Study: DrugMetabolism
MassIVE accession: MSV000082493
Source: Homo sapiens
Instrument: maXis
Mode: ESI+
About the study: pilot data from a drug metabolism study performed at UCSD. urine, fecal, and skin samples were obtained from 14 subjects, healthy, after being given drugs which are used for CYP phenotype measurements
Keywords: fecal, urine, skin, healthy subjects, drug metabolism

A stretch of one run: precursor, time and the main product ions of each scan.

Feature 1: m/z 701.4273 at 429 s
80.9468:10 164.9114:10 166.9142:9 236.1316:10 246.0061:9 254.8229:10 256.7789:10 308.0591:9 356.0393:9 425.0335:9 473.2263:9 498.9212:9 499.8487:10 501.2579:9 545.7089:9 569.3968:10 598.2929:9 643.3339:10 645.3685:100 646.3699:67 647.3848:9 701.4264:10

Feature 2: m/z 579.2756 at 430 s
80.9472:15 121.1001:10 139.0707:8 164.9209:100 190.9699:11 213.9806:9 216.9229:9 244.8470:9 250.0103:9 281.8986:10 287.9109:9 375.8695:11 410.3309:10 438.3472:11 441.1992:9 504.6660:10 515.9697:12 528.4700:10 531.4182:9 537.4575:10 576.3920:8 577.3941:24

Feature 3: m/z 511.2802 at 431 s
80.9455:5 96.9198:6 142.9378:100 144.9453:5 201.0861:6 208.8899:7 226.9553:5 241.0944:6 247.8953:7 257.1158:6 272.2780:6 284.9655:6 311.1389:7 329.1468:6 363.2112:6 393.2182:6 409.7889:7 508.3206:5 508.3489:6 509.4391:6 509.5072:9 511.2828:26

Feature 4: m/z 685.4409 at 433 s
82.9475:9 221.0815:11 228.1015:6 239.1007:16 288.9479:7 322.1094:7 357.0643:8 359.0251:9 360.0212:7 360.9992:6 364.9673:9 369.3558:9 402.9930:7 429.0874:14 445.1284:7 489.0676:6 518.0077:6 560.4927:8 570.3969:10 652.1288:10 669.1608:9 685.4326:100

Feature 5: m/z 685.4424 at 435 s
140.9885:7 164.9245:9 222.8799:15 224.8840:7 226.9526:13 239.0929:11 269.9734:7 280.8393:14 299.0544:6 355.0651:17 369.3494:8 371.1040:8 382.0600:9 429.0905:10 444.9621:7 459.0053:11 534.9548:7 550.9117:6 621.4746:8 669.8356:9 683.5446:8 685.4359:100

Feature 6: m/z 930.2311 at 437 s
118.9691:26 164.9178:26 184.8902:17 223.0666:35 226.9857:22 254.8200:22 283.0504:17 296.8647:20 361.9889:21 371.1008:43 392.7910:22 424.8070:19 427.7928:17 431.0243:20 447.1121:23 515.7449:23 673.9135:21 728.9614:20 778.0408:19 866.9976:18 892.2121:18 930.2303:100

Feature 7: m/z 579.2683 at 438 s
126.0529:16 142.9414:12 164.9211:100 245.9007:9 245.9533:13 283.8363:7 307.8535:11 322.9306:8 327.2301:10 352.8956:7 360.7356:8 404.1957:7 407.3278:10 412.9376:9 458.2139:9 465.2678:11 511.2803:17 512.9689:9 529.2966:8 535.3447:11 541.2924:8 577.2128:8

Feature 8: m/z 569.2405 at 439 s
123.1172:8 164.9211:100 166.9151:13 182.9322:10 191.9004:7 200.8958:22 218.9090:11 262.8840:7 266.9189:9 287.9264:7 323.1446:7 336.8429:8 358.2797:7 434.8078:8 437.1775:7 452.8314:7 468.4972:7 484.9812:8 527.3077:7 533.2517:8 535.4382:8 567.6368:9

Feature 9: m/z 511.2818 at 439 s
80.9469:14 122.9231:4 134.9898:4 140.8965:5 142.9368:100 143.9397:4 144.9324:9 208.8889:5 240.8466:5 254.2449:6 256.8174:4 262.9041:4 281.2992:4 283.8478:8 295.1180:4 309.2043:5 310.8322:5 311.2539:4 381.3318:4 454.2291:4 508.7003:5 511.2835:14

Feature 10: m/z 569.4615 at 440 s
138.9080:5 142.9371:8 158.9672:5 164.9204:100 166.9205:10 182.9380:5 200.8613:5 200.8929:12 256.8174:6 283.2784:5 285.1353:5 288.2743:5 320.8730:8 347.0171:5 362.8560:5 367.9408:7 375.7649:5 430.6635:5 511.2762:6 530.2940:5 566.5748:7 567.2690:6

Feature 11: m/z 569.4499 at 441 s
97.0984:5 142.9347:4 164.9212:100 178.9787:4 182.9325:10 200.9003:23 202.8978:11 215.1228:5 249.1171:5 257.0907:4 276.8762:5 301.9912:5 311.3050:4 329.2462:4 370.7120:4 378.8881:5 402.1011:4 436.7778:5 509.7281:5 535.3386:4 566.6378:4 569.4512:47

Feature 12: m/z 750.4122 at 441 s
127.0729:9 129.9937:9 164.9182:11 219.0940:8 234.9173:11 274.8893:13 353.1625:8 389.0211:8 442.3028:10 504.9797:7 591.4458:12 614.7010:8 622.6498:7 632.5829:7 693.3384:19 695.3239:10 709.3782:100 710.3837:27 711.3747:20 712.3862:15 713.3943:9 748.5417:9

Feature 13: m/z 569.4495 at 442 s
80.9472:5 120.9875:7 122.9363:6 132.9851:7 135.1167:7 138.9803:8 158.9061:7 164.9205:100 166.9181:6 184.8867:8 200.8539:5 200.9015:18 202.8920:8 261.0531:8 266.8636:6 282.2785:6 397.1898:8 511.2177:7 511.2798:7 567.3646:5 567.5760:6 569.4510:72

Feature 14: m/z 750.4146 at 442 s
142.9382:23 164.9180:18 216.9222:17 224.8788:8 264.8532:6 281.0324:7 288.8354:6 312.8745:7 333.0758:6 359.1154:10 441.2906:6 503.2245:10 519.1882:7 535.8730:7 556.8752:9 693.3442:18 694.3503:9 694.3946:7 709.3789:100 710.3765:33 711.3877:49 712.3929:25

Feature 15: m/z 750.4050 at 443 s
90.9762:5 125.1316:6 206.8963:11 222.8846:12 236.2346:7 369.3474:6 373.2082:6 388.2166:7 391.1832:6 460.0808:5 577.7856:7 655.3292:5 693.3574:13 694.3607:10 696.3483:6 709.3826:100 710.3823:70 711.3857:55 712.3835:8 713.3861:10 748.3658:8 750.4005:6

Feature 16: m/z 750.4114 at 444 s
98.9204:6 164.9218:8 199.0243:8 219.0930:8 270.9771:6 471.1477:9 472.1562:6 487.1833:6 490.8390:6 512.8701:6 516.7782:6 557.2331:6 627.8174:7 632.4414:6 691.4596:6 693.3365:9 694.3579:10 695.3286:11 709.3859:100 710.3809:57 711.3820:61 712.3848:12

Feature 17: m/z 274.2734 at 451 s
103.1302:7 106.0852:7 158.8880:6 159.9887:3 176.8958:12 188.8985:5 209.8725:6 212.8943:7 214.0019:11 219.8697:4 234.8826:6 237.8866:5 238.8767:7 240.9158:4 243.8936:7 256.2654:16 267.8983:13 268.9138:14 272.3214:5 274.2773:100

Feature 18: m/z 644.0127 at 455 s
110.0727:9 183.8334:7 185.1639:6 201.0844:6 202.1248:4 226.9984:11 232.9276:6 259.8491:7 268.8664:5 285.1254:8 403.1121:8 438.1691:8 464.7580:7 500.2689:7 509.6589:5 538.2366:4 546.3058:5 577.6549:8 602.2284:10 620.3188:6 639.6090:7 644.0060:100

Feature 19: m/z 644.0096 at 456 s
101.8937:13 214.1156:8 219.0999:6 244.1384:6 265.8397:6 275.8403:8 312.8761:5 381.7952:8 391.8416:5 396.1246:8 451.2398:9 486.2542:7 558.6863:7 568.6161:8 596.7084:10 640.8007:4 641.2541:6 644.0135:100

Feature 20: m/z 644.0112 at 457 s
144.9903:4 158.9283:7 168.9475:3 201.0841:4 226.8918:4 226.9437:3 229.8895:6 230.8902:9 266.9132:5 277.8492:7 290.9225:5 327.7440:5 379.7639:6 383.9985:6 452.2362:5 463.3665:5 467.6841:4 531.6498:4 541.6778:4 597.7708:6 607.7008:4 644.0071:100
